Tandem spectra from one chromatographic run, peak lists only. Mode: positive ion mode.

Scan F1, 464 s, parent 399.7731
m/e,Relative intensity %
339.223,100
343.198,84
357.240,74
340.228,63
321.212,38
295.202,33
259.119,32
313.212,32
336.885,30
323.230,29
278.056,29
290.166,28
314.209,28
399.774,28
223.069,26
183.062,24
223.179,24
259.151,24
283.288,24
315.219,22
331.218,22
397.295,22
162.948,22
332.222,22
264.924,21
299.092,21
267.060,21
297.775,21

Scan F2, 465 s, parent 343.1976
m/e,Relative intensity %
343.200,100
211.066,30
105.006,25
165.023,25
165.124,16
183.094,15
245.907,15
326.187,14
237.053,13
135.115,13
184.127,13
205.060,13
132.996,12
175.149,12
128.107,12
241.099,12
281.113,12
333.159,12
201.045,12
137.026,11
262.107,11
98.982,11
171.030,11
212.073,11
110.974,11
183.070,11
245.115,11
263.099,11

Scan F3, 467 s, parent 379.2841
m/e,Relative intensity %
276.897,100
305.897,63
102.929,60
109.103,60
326.954,59
294.898,56
117.072,54
313.215,53
222.903,49
141.025,48
319.203,47
296.891,46
311.196,46
327.891,44
310.915,43
190.962,43
253.949,43
219.177,41
292.908,41
241.925,40
244.934,40
290.912,40
295.328,38
321.211,38
313.909,37
322.886,36
252.913,35
379.288,35

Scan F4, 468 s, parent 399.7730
m/e,Relative intensity %
339.219,100
321.211,35
313.203,35
295.196,31
344.057,30
124.999,30
246.044,26
319.690,25
330.241,25
375.025,25
330.118,24
387.263,24
325.204,23
357.236,23
264.901,23
379.761,22
224.112,21
262.923,21
314.216,21
110.973,20
255.142,20
296.199,20
319.199,20
355.213,20
322.211,20
331.273,20
332.037,19
174.993,19

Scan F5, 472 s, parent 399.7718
m/e,Relative intensity %
331.219,100
321.213,80
339.221,77
313.204,54
358.233,52
184.074,41
332.239,37
340.227,36
111.047,35
339.293,34
103.970,32
295.196,32
198.982,31
250.154,31
378.267,30
219.169,29
374.270,29
396.775,29
207.209,28
139.147,25
247.244,25
378.203,25
163.014,25
320.855,24
339.136,24
359.259,23
236.248,23
343.216,23

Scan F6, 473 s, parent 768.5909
m/e,Relative intensity %
184.074,100
768.595,27
709.510,21
553.260,18
723.513,12
308.314,10
707.513,10
766.561,9
554.258,9
672.214,8
606.783,8
710.496,8
711.549,8
570.225,8
760.599,8
562.533,7
591.826,7
331.095,7
433.235,7
710.531,7
628.557,6
630.208,6
765.562,6
185.079,6
226.952,6
627.533,6
708.050,6
709.603,6

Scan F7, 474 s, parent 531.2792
m/e,Relative intensity %
119.087,100
133.064,31
135.081,19
263.128,18
120.089,16
184.077,7
131.070,7
232.940,6
178.101,6
399.750,6
262.926,6
323.176,6
105.070,6
103.053,6
159.086,6
264.140,6
448.829,6
151.074,5
487.033,5
214.920,5
416.828,5
267.118,5
177.090,5
251.146,5
398.863,5
479.338,5
117.072,5
288.926,5

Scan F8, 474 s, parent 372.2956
m/e,Relative intensity %
268.305,100
326.292,67
123.117,48
328.296,27
119.016,26
95.089,25
281.295,24
318.861,24
264.927,24
116.051,23
266.285,22
201.949,22
355.923,20
269.307,19
320.922,19
258.885,18
101.046,17
111.114,17
220.089,17
283.260,17
330.201,17
338.198,17
268.985,16
327.285,16
244.134,16
309.258,16
321.208,16
102.051,15

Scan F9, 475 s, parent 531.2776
m/e,Relative intensity %
119.086,100
133.067,17
263.130,16
103.054,12
123.119,11
135.081,10
136.087,8
120.089,8
307.256,8
104.065,6
129.058,6
426.316,6
111.046,6
229.922,6
439.959,6
157.102,6
208.101,6
312.877,6
466.927,6
235.145,6
264.134,5
472.789,5
247.248,5
381.866,5
430.402,5
121.098,5
316.910,5
325.201,5

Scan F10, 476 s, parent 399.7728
m/e,Relative intensity %
339.223,100
321.217,62
322.213,34
295.192,30
180.958,29
313.208,26
357.237,25
314.206,24
378.288,23
340.390,22
277.728,21
163.016,20
326.674,20
337.222,20
369.265,20
330.895,20
300.894,19
244.928,18
299.191,18
331.221,18
332.179,18
184.072,18
240.096,18
340.221,18
351.741,18
358.910,18
321.843,17
364.018,17

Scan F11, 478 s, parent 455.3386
m/e,Relative intensity %
455.336,100
343.193,25
313.203,22
213.979,22
276.929,22
331.222,22
337.408,22
104.112,21
281.168,21
194.943,21
187.030,21
223.968,21
453.321,21
242.926,20
295.190,20
373.869,20
339.218,20
203.189,20
154.942,19
416.158,19
210.962,18
429.367,18
136.931,18
321.208,18
201.017,17
133.021,17
274.886,17
300.874,17

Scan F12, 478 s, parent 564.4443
m/e,Relative intensity %
564.441,100
104.108,70
184.076,52
124.999,29
270.983,20
392.095,19
408.794,19
111.119,18
226.948,17
240.102,17
357.227,16
456.297,16
105.112,15
367.238,15
235.117,14
284.072,14
504.362,14
502.807,14
537.097,14
544.219,13
547.427,13
467.800,13
396.851,12
446.832,12
478.327,12
496.885,12
489.509,11
458.868,11

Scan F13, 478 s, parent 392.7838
m/e,Relative intensity %
149.023,100
339.227,71
321.209,70
313.213,68
179.973,63
303.186,61
381.788,61
124.999,59
295.198,59
151.138,58
216.985,56
391.197,56
266.283,54
343.216,54
251.118,53
305.222,51
357.223,51
104.106,50
382.165,48
250.255,47
337.209,47
373.196,47
314.205,46
320.975,46
362.259,46
222.086,45
363.248,45
169.048,44

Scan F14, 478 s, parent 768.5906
m/e,Relative intensity %
184.075,100
709.513,37
710.524,24
766.574,19
362.922,15
158.966,14
585.523,14
707.500,13
627.534,11
639.847,11
693.939,11
144.049,11
125.131,10
590.752,10
372.297,10
639.777,10
628.550,9
580.551,9
186.071,9
341.304,9
707.441,9
321.279,9
461.276,9
678.078,8
353.273,8
455.332,8
654.799,8
236.125,8

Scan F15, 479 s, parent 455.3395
m/e,Relative intensity %
455.337,100
341.296,19
307.214,18
231.969,16
136.936,15
154.944,15
431.220,15
168.931,15
259.985,14
394.835,14
306.213,14
313.211,14
398.927,14
184.070,14
253.141,14
340.218,14
419.172,13
110.067,13
165.163,13
209.029,13
397.283,13
309.223,12
339.221,12
343.194,12
179.101,12
182.965,11
361.214,11
258.898,11

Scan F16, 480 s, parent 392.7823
m/e,Relative intensity %
147.119,100
149.025,91
313.210,76
369.172,71
339.226,70
371.236,70
331.217,67
321.211,56
325.204,46
378.776,46
381.271,45
184.081,43
162.133,43
277.764,43
312.982,40
232.922,39
377.186,38
285.180,37
337.280,37
190.970,36
294.907,36
106.072,34
137.138,33
327.664,32
153.079,31
323.219,31
212.929,31
265.271,31

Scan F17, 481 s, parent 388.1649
m/e,Relative intensity %
147.118,100
365.146,21
148.119,16
297.085,16
374.142,13
102.002,13
338.085,13
365.657,13
133.103,12
105.068,12
313.201,11
268.933,11
332.217,11
356.156,11
149.027,10
259.144,10
251.086,10
278.897,10
281.201,10
198.053,9
349.152,9
189.164,9
158.963,9
295.191,9

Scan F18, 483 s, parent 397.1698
m/e,Relative intensity %
147.118,100
365.146,37
331.221,28
376.657,22
313.208,22
389.216,19
321.220,16
339.291,14
339.222,14
295.810,13
262.065,12
345.214,11
351.174,11
383.653,11
259.959,11
148.122,11
270.021,11
161.132,10
236.101,10
344.226,10
347.138,10
378.257,10
262.932,10
340.148,10
372.236,10
339.117,10
145.102,9
374.689,9

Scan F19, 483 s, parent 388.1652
m/e,Relative intensity %
147.117,100
345.211,58
291.890,23
342.288,22
365.155,21
188.940,20
331.226,20
262.055,20
313.201,20
314.071,20
303.184,19
279.718,18
343.212,17
364.246,17
334.883,17
131.088,17
341.169,17
277.128,16
335.134,16
135.115,16
273.120,16
368.390,16
291.133,15
148.129,15
189.161,15
295.199,15
274.949,14
370.226,14

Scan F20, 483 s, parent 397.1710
m/e,Relative intensity %
147.118,100
339.228,86
371.232,60
356.137,56
357.224,47
331.213,45
374.159,42
321.211,41
365.668,36
326.210,36
340.075,35
347.221,35
271.072,34
270.165,33
313.199,33
378.265,32
347.139,31
356.653,31
121.101,30
389.244,30
315.272,29
385.210,28
237.142,27
247.235,27
181.032,27
351.051,26
395.187,26
262.932,26

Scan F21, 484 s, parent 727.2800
m/e,Relative intensity %
659.289,100
337.275,39
660.295,33
339.293,27
363.293,18
392.286,17
670.438,17
505.301,16
417.792,16
164.005,16
587.545,16
665.784,15
402.860,15
586.744,15
702.464,14
338.286,14
133.102,13
164.149,13
667.254,13
184.072,12
211.101,12
334.887,12
502.343,12
561.500,12
661.305,12
413.284,12
247.235,12
361.282,12

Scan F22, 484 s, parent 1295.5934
m/e,Relative intensity %
659.294,100
1003.590,52
1187.236,50
660.304,49
766.592,40
1180.224,35
376.900,34
942.602,34
1208.596,34
1192.570,33
1183.899,29
1055.205,28
824.655,27
660.173,25
1021.518,24
658.834,23
675.261,23
768.604,23
676.281,22
655.350,21
1154.785,21
851.701,20
662.374,14
87.984,5
1222.758,4

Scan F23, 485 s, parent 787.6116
m/e,Relative intensity %
184.076,100
185.080,11
605.557,9
787.609,8
125.001,4
659.301,3
723.506,3
135.104,3
606.559,3
457.237,2
342.299,2
333.319,2
603.552,2
783.590,2
514.292,2
207.995,2
283.113,2
553.266,2
724.518,2
186.079,2

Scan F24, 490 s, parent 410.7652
m/e,Relative intensity %
339.226,100
361.209,90
343.196,74
250.181,61
340.221,61
321.210,58
357.242,54
184.075,52
388.235,45
206.153,42
301.147,40
248.166,39
338.213,39
301.209,38
323.237,38
348.219,38
327.080,38
362.234,36
206.122,35
150.083,35
200.151,34
251.080,33
331.211,33
337.213,33
382.866,33
145.006,33
330.892,33
341.246,33

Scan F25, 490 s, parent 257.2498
m/e,Relative intensity %
117.093,100
225.074,63
230.934,59
121.087,51
103.073,50
163.148,45
188.020,43
109.099,42
205.993,41
198.914,38
98.006,35
236.946,33
200.926,29
206.983,28
198.079,23

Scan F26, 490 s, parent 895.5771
m/e,Relative intensity %
553.260,100
554.269,38
555.268,14
637.498,6
555.114,5
757.559,5
565.852,5
638.519,5
639.550,4
135.009,4
367.169,4
356.922,4
226.958,4
364.231,4
366.321,4
184.073,4
365.185,4
777.585,4
784.677,4
546.431,4
554.383,3
557.480,3
558.589,3
604.878,3
873.720,3
369.266,3
365.158,3
655.558,3

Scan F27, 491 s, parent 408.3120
m/e,Relative intensity %
331.217,100
184.077,81
279.212,62
343.196,56
339.220,52
274.695,36
333.252,36
192.134,35
136.070,34
178.121,34
150.112,34
367.207,33
150.088,33
315.238,33
325.154,32
348.226,32
193.138,32
293.109,32
86.114,31
322.239,31
266.178,31
298.238,29
351.245,29
219.009,28
164.103,28
321.201,28
208.047,27
295.206,27

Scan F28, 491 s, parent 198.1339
m/e,Relative intensity %
174.973,100
156.964,60
176.979,41
156.992,39
140.957,38
152.954,37
124.091,36
182.085,35
120.954,33
158.970,33
140.984,31
180.946,30
157.949,28
128.109,8

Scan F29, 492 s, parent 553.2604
m/e,Relative intensity %
313.208,100
553.263,89
331.216,77
295.192,74
332.221,64
301.216,48
257.245,44
551.361,43
198.968,38
398.295,32
224.066,30
303.250,30
343.195,30
125.130,30
365.181,28
426.314,28
526.336,27
354.865,25
373.085,25
290.077,25
426.811,25
457.254,25
479.325,24
504.361,24
523.490,24
248.049,24
349.231,23
332.248,22

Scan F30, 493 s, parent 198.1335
m/e,Relative intensity %
176.982,100
140.966,94
175.117,61
180.087,61
114.094,59
97.994,52
134.943,50
138.952,50
175.070,50
98.986,49
130.065,49
175.972,48
116.008,47
156.965,42
154.949,19

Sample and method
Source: Homo sapiens
Instrument: maXis
Run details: clinical group: cystic fibrosis; method: maXis qTOF, positive mode; extract: ethyl acetate then methanol; material: sputum
Title: 4y longitudinal
Repository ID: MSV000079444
